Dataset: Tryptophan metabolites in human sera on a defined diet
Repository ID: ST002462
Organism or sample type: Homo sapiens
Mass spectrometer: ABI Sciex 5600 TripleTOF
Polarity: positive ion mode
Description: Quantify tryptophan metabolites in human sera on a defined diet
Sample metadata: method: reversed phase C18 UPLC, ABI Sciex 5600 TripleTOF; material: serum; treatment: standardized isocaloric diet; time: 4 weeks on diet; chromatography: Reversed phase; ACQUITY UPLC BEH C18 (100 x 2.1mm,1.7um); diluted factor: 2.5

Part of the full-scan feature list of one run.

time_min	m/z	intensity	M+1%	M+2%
10.31	151.089	3.6e2	-	-
10.31	107.094	2.2e2	-	-
10.31	169.102	1.7e2	-	-
10.31	253.207	9.4e1	-	-
10.31	145.967	8.5e1	-	-
10.35	124.097	3.7e2	-	-
10.35	108.089	3.6e2	-	-
10.35	273.198	3.4e2	-	-
10.35	367.339	3.2e2	-	-
10.35	263.152	2.3e2	-	-
10.35	220.203	2.1e2	-	-
10.35	241.278	2.1e2	-	-
10.35	183.155	2.0e2	-	-
10.35	137.107	1.4e2	-	-
10.35	81.076	1.4e2	-	-
10.35	85.001	9.8e1	-	-
10.35	311.218	9.3e1	-	-
10.39	255.186	6.9e2	-	-
10.39	353.318	3.7e2	-	-
10.39	253.167	2.9e2	-	-
10.39	219.197	2.5e2	-	-
10.39	259.266	2.2e2	-	-
10.39	129.065	2.0e2	-	-
10.39	306.240	1.6e2	-	-
10.39	305.194	1.5e2	-	-
10.39	223.154	1.3e2	-	-
10.39	111.053	8.0e1	-	-
10.43	213.168	6.2e2	-	-
10.43	235.155	1.7e2	-	-
10.43	163.126	1.1e2	-	-
10.43	127.086	9.3e1	-	-
10.43	97.072	9.2e1	-	-
10.43	67.032	7.7e1	-	-
10.47	186.167	2.2e2	-	-
10.50	252.184	7.9e2	-	-
10.50	368.282	3.9e2	-	-
10.50	360.279	2.7e2	-	-
10.50	209.176	2.2e2	-	-
10.50	299.169	2.1e2	-	-
10.50	199.115	2.0e2	-	-
